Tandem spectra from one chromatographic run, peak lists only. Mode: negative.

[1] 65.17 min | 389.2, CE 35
STRONG, > 30 % | 371.2 353.2 345.2 343.1
MEDIUM, 5–30 % | 362.6 346.0 339.5 327.2 299.1 293.1 289.2 275.2 261.4 217.9

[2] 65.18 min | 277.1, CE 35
STRONG, > 30 % | 259.2 258.3
MEDIUM, 5–30 % | 257.4 239.0 233.2 231.1 217.1 205.0 188.9 187.1 156.9 127.1 98.8 97.0

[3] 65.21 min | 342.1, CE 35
STRONG, > 30 % | 325.3 324.1 323.2 179.9 179.0 160.8
MEDIUM, 5–30 % | 306.3 299.1 297.9 297.1 296.2 162.0 143.9 143.1

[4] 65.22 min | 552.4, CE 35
STRONG, > 30 % | 533.8 516.2 505.9 456.2 219.8
MEDIUM, 5–30 % | 535.4 534.7 532.9 531.7 522.6 508.3 507.5 435.2 180.0

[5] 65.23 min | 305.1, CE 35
STRONG, > 30 % | 287.3 286.4 225.2 209.0
MEDIUM, 5–30 % | 276.7 275.2 269.1 261.2 259.1 255.0 251.1 207.7 162.7 117.2

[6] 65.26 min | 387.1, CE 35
STRONG, > 30 % | 341.2
MEDIUM, 5–30 % | 369.3 351.1
WEAK, ≤ 5 % | 368.3

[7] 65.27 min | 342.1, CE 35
STRONG, > 30 % | 324.2 323.4 179.1 142.9
MEDIUM, 5–30 % | 312.2 306.0 299.2 297.4 279.4 271.3 243.0 180.0 119.0 114.0

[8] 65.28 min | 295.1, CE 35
STRONG, > 30 % | 279.1 277.9 277.2 251.0 249.1 161.0 145.1 142.9 112.9
MEDIUM, 5–30 % | 253.0 235.0 169.1 126.8 118.9

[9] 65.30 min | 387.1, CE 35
STRONG, > 30 % | 341.2
MEDIUM, 5–30 % | 369.3
WEAK, ≤ 5 % | 351.1 343.1

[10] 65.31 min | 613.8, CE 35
STRONG, > 30 % | 595.0 589.8 579.4 552.1 541.8 525.1 517.1 505.3 487.6 483.7 425.3 399.1 393.4 357.2

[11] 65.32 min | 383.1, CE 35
STRONG, > 30 % | 365.0 341.1 323.2
MEDIUM, 5–30 % | 354.1 336.9 321.3 293.2 178.7 161.0
WEAK, ≤ 5 % | 347.1 329.2 295.1 271.2

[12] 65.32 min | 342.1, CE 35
STRONG, > 30 % | 324.4 323.3 179.1
MEDIUM, 5–30 % | 325.4 306.1 305.2 298.1 297.3 296.1 227.3 180.1 131.0 118.9 113.5

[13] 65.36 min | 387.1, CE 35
STRONG, > 30 % | 341.2
MEDIUM, 5–30 % | 369.1
WEAK, ≤ 5 % | 351.4

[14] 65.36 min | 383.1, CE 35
STRONG, > 30 % | 341.1 323.2
MEDIUM, 5–30 % | 381.0 365.2 339.2 337.3 292.9 263.2
WEAK, ≤ 5 % | 373.8 215.2

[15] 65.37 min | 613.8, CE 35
STRONG, > 30 % | 595.0 586.8 578.2 577.5 576.1 567.7
MEDIUM, 5–30 % | 593.6 550.3 524.8 450.5 407.1 317.2 287.0 211.1

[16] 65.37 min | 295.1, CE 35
STRONG, > 30 % | 277.0 251.2 161.0 142.9 114.9
MEDIUM, 5–30 % | 279.0 278.1 264.9 249.0 204.3 169.1 127.1 101.0 97.0

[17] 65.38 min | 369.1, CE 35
STRONG, > 30 % | 323.2
MEDIUM, 5–30 % | 351.5 350.9 341.0 325.3
WEAK, ≤ 5 % | 335.2 333.2 309.6 279.0

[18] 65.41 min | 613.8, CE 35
STRONG, > 30 % | 597.1 595.4 591.1 577.4 569.2 566.9 351.2
MEDIUM, 5–30 % | 584.0 547.0 545.8 538.4 537.3 341.4 278.7

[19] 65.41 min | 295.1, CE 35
STRONG, > 30 % | 277.2 251.3 235.0 160.9 144.9 126.9 100.9
MEDIUM, 5–30 % | 279.3 268.1 259.7 259.0 249.0 143.1 112.9

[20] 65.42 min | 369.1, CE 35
STRONG, > 30 % | 351.2 323.2
MEDIUM, 5–30 % | 325.3
WEAK, ≤ 5 % | 333.2 311.4 279.2 268.3

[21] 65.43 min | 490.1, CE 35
STRONG, > 30 % | 454.2
MEDIUM, 5–30 % | 471.2 443.6
WEAK, ≤ 5 % | 472.7 452.2 446.1 444.6 429.5

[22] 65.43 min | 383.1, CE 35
STRONG, > 30 % | 341.1 323.2
MEDIUM, 5–30 % | 365.3 339.1 337.0 293.2
WEAK, ≤ 5 % | 364.5 347.1 220.9

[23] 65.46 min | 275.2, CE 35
STRONG, > 30 % | 257.2

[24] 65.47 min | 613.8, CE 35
STRONG, > 30 % | 596.3 594.9 583.1 577.3 575.8 569.1 559.3 556.1 525.3 522.2 489.9 477.3 411.3 399.3

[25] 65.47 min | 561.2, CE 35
STRONG, > 30 % | 543.4 525.0 498.6 399.2
MEDIUM, 5–30 % | 542.4 516.4 501.3 493.3 483.5 478.0 473.2 448.4 447.4 397.4

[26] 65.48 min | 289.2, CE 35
STRONG, > 30 % | 271.2
WEAK, ≤ 5 % | 245.0

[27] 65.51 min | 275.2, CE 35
STRONG, > 30 % | 257.2

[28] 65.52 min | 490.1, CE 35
STRONG, > 30 % | 456.3 454.3
MEDIUM, 5–30 % | 474.1 455.2 446.5 445.6
WEAK, ≤ 5 % | 475.3 462.4 448.4

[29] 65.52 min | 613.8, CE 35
STRONG, > 30 % | 596.0 590.6 577.1 568.2 567.4 534.1
MEDIUM, 5–30 % | 613.7 584.4 578.2 572.9 559.2 500.8 471.6 397.3

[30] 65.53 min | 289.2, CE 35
STRONG, > 30 % | 271.3

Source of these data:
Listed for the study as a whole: food metagenome, blank sample
Mass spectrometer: LTQ-FT (Thermo Fisher Scientific)
This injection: organism: food metagenome; food: Lactic acid bacteria beverages
Project: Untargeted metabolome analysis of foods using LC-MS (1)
